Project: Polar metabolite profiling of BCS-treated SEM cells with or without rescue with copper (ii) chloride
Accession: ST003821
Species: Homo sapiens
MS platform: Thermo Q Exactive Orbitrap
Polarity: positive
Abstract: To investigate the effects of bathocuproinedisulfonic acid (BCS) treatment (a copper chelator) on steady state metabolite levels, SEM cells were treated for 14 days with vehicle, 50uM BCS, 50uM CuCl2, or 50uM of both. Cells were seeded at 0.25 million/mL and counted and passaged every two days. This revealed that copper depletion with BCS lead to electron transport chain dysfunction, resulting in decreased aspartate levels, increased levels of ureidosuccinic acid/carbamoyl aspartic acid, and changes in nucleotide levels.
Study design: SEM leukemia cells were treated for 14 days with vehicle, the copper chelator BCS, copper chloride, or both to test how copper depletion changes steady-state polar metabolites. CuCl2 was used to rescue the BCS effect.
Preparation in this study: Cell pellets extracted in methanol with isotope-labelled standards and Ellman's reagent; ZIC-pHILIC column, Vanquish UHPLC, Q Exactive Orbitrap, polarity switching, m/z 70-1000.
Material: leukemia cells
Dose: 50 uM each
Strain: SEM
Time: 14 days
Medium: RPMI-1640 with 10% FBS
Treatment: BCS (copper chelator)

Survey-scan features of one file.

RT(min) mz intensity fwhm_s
8.96 257.077 7.7e4 10
8.99 312.092 3.6e5 25
8.99 194.052 1.7e5 12
8.99 190.050 1.7e5 76
8.99 237.169 1.3e5 76
8.99 290.268 1.1e5 43
8.99 326.011 9.9e4 6
8.99 163.978 8.2e4 10
9.01 523.047 7.8e5 10
9.01 173.056 7.2e5 10
9.01 398.031 6.5e5 10
9.01 339.107 6.1e5 7
9.01 501.065 5.2e5 7
9.01 167.048 3.9e5 10
9.01 108.011 3.5e5 10
9.01 626.076 3.3e5 7
9.01 376.049 3.2e5 7
9.01 405.207 2.9e5 12
9.01 143.048 2.7e5 10
9.01 273.018 2.2e5 10
9.01 253.032 2.0e5 7
9.01 236.076 1.8e5 10
9.01 648.058 1.5e5 6
9.01 795.052 1.4e5 9
9.01 127.019 1.3e5 13
9.01 237.196 1.3e5 70
9.01 381.145 1.3e5 9
9.01 751.086 1.3e5 6
9.01 232.081 9.1e4 7
9.01 664.454 8.4e4 31
9.01 521.993 7.8e4 10
9.01 188.129 6.8e4 18
9.04 146.980 5.3e5 76
9.04 110.027 4.2e5 10
9.04 127.021 2.3e5 10
9.04 291.082 1.6e5 13
9.04 192.040 1.5e5 16
9.04 539.022 1.5e5 13
9.04 172.097 1.0e5 6
9.04 218.113 8.9e4 12
9.04 270.116 8.2e4 12
9.04 202.144 6.9e4 10
9.04 484.253 6.8e4 13
9.06 88.112 7.6e5 18
9.06 130.044 7.2e5 13
9.06 173.044 2.9e5 13
9.06 176.066 2.2e5 10
9.06 461.358 2.0e5 52
9.06 187.180 1.9e5 44
9.06 518.256 1.5e5 34
9.06 159.040 1.4e5 6
9.06 123.117 1.3e5 12
9.06 249.185 1.3e5 77
9.06 198.048 1.2e5 9
9.06 173.165 1.1e5 12
9.06 91.054 1.0e5 40
9.06 172.169 8.6e4 49
9.06 146.081 8.1e4 31
9.09 169.986 4.3e5 18
9.09 316.125 3.9e5 10
9.09 522.120 3.6e5 6
9.09 345.075 2.1e5 21
9.09 147.095 1.8e5 7
9.09 229.118 1.4e5 34
9.09 185.960 1.1e5 16
9.09 395.993 1.1e5 55
9.09 147.055 1.1e5 12
9.09 136.076 8.1e4 36
9.09 156.138 7.6e4 9
9.11 130.042 2.7e5 13
9.11 426.046 2.4e5 13
9.11 168.138 1.4e5 77
9.11 281.139 1.4e5 77
9.11 95.102 1.4e5 37
9.11 330.007 1.3e5 74
9.11 809.516 1.3e5 10
9.11 111.117 1.1e5 22
9.11 327.077 1.1e5 65
9.11 308.069 7.0e4 15
9.11 96.044 6.8e4 28
9.14 293.145 7.0e5 10
9.14 370.050 3.3e5 12
9.14 316.054 2.3e5 7
9.14 85.052 1.7e5 12
9.14 85.028 1.4e5 10
9.14 80.049 1.4e5 22
9.14 315.127 1.4e5 9
9.14 247.087 1.1e5 13
9.14 279.093 1.0e5 37
9.14 75.031 9.0e4 10
9.14 178.035 8.6e4 27
9.14 352.320 8.2e4 33
9.16 151.048 5.9e5 10
9.16 185.032 5.3e5 10
9.16 294.054 5.2e5 298
9.16 85.048 4.2e5 12
9.16 358.163 3.9e5 13
9.16 150.027 3.5e5 857
9.16 152.032 3.2e5 12
9.16 147.946 2.4e5 12
9.16 129.333 2.2e5 12
9.16 130.773 2.2e5 12
9.16 138.091 2.1e5 49
9.16 239.128 1.2e5 74
9.16 73.065 1.0e5 36
9.16 149.020 9.4e4 13
9.16 331.091 9.4e4 9
9.16 223.064 7.8e4 31
9.16 343.105 7.7e4 19
9.19 135.102 8.6e5 970
9.19 205.129 5.2e5 15
9.19 191.040 5.1e5 10
9.19 102.091 1.1e5 25
9.19 127.112 1.1e5 42
9.19 116.107 1.0e5 44
9.19 461.206 1.0e5 42
9.19 87.104 8.7e4 18
9.21 136.062 6.8e5 19
9.21 151.096 4.9e5 768
9.21 225.053 3.4e5 16
9.21 73.790 3.0e5 10
9.21 724.077 1.6e5 9
9.21 542.068 1.5e5 7
9.21 250.111 1.4e5 27
9.21 428.034 1.3e5 6
9.21 266.123 1.1e5 7
9.21 105.104 8.3e4 13
9.21 73.788 7.2e4 10
9.24 686.092 6.4e5 10
9.24 332.561 4.8e5 15
9.24 216.063 3.6e5 10
9.24 190.118 2.7e5 10
9.24 722.505 2.3e5 12
9.24 235.634 1.6e5 7
9.24 189.087 1.6e5 18
9.24 200.164 1.1e5 74
9.24 173.092 9.9e4 7
9.24 328.109 8.6e4 33
9.24 235.154 8.4e4 25
9.24 187.096 8.2e4 10
9.24 73.901 8.0e4 7
9.24 313.175 7.3e4 21
9.26 123.055 5.5e5 16
9.26 220.081 3.4e5 10
9.26 347.057 2.0e5 19
9.26 259.092 1.4e5 12
9.26 211.169 1.3e5 74
9.26 234.149 1.1e5 27
9.26 238.045 1.1e5 7
9.26 294.115 9.7e4 25
9.26 181.122 9.6e4 48
9.26 681.476 8.4e4 16
9.26 173.165 8.4e4 15
9.26 266.063 7.2e4 13
9.28 247.093 3.7e5 10
9.28 188.103 2.7e5 28
9.28 175.090 1.6e5 46
9.28 457.129 1.3e5 9
9.28 389.176 1.1e5 9
9.28 477.367 9.1e4 16
9.28 133.101 7.3e4 15
9.28 127.075 6.6e4 24
9.31 285.069 4.6e5 10
9.31 74.023 2.3e5 10
9.31 176.092 1.1e5 19
9.31 157.061 1.1e5 19
9.31 231.061 8.1e4 7
9.31 227.066 7.7e4 7
9.33 177.025 6.1e5 13
9.33 365.104 3.7e5 21
9.33 171.017 2.7e5 13
9.33 134.058 2.4e5 12
9.33 211.038 1.9e5 10
9.33 272.171 1.5e5 24
9.33 287.083 1.3e5 9
9.33 161.056 9.0e4 22
9.33 433.093 8.7e4 15
9.33 319.063 7.5e4 10
9.33 154.086 6.9e4 16
9.36 233.077 4.2e5 15
9.36 192.999 1.0e5 13
9.36 321.078 8.9e4 12
9.36 176.103 7.6e4 9
9.38 263.074 6.0e5 10
9.38 191.066 4.2e5 13
9.38 347.071 4.0e5 18
9.38 473.118 2.7e5 10
9.38 367.092 1.3e5 9
9.38 178.071 7.9e4 12
9.38 116.143 7.7e4 13
9.38 198.185 7.5e4 19
9.38 119.086 7.1e4 16
9.38 276.071 7.0e4 18
9.38 182.027 6.7e4 13
9.41 164.055 5.5e5 16
9.41 259.042 8.6e4 9
9.41 247.045 8.1e4 7
9.41 201.087 7.0e4 13
9.43 212.053 4.6e5 9
9.43 172.060 2.3e5 12
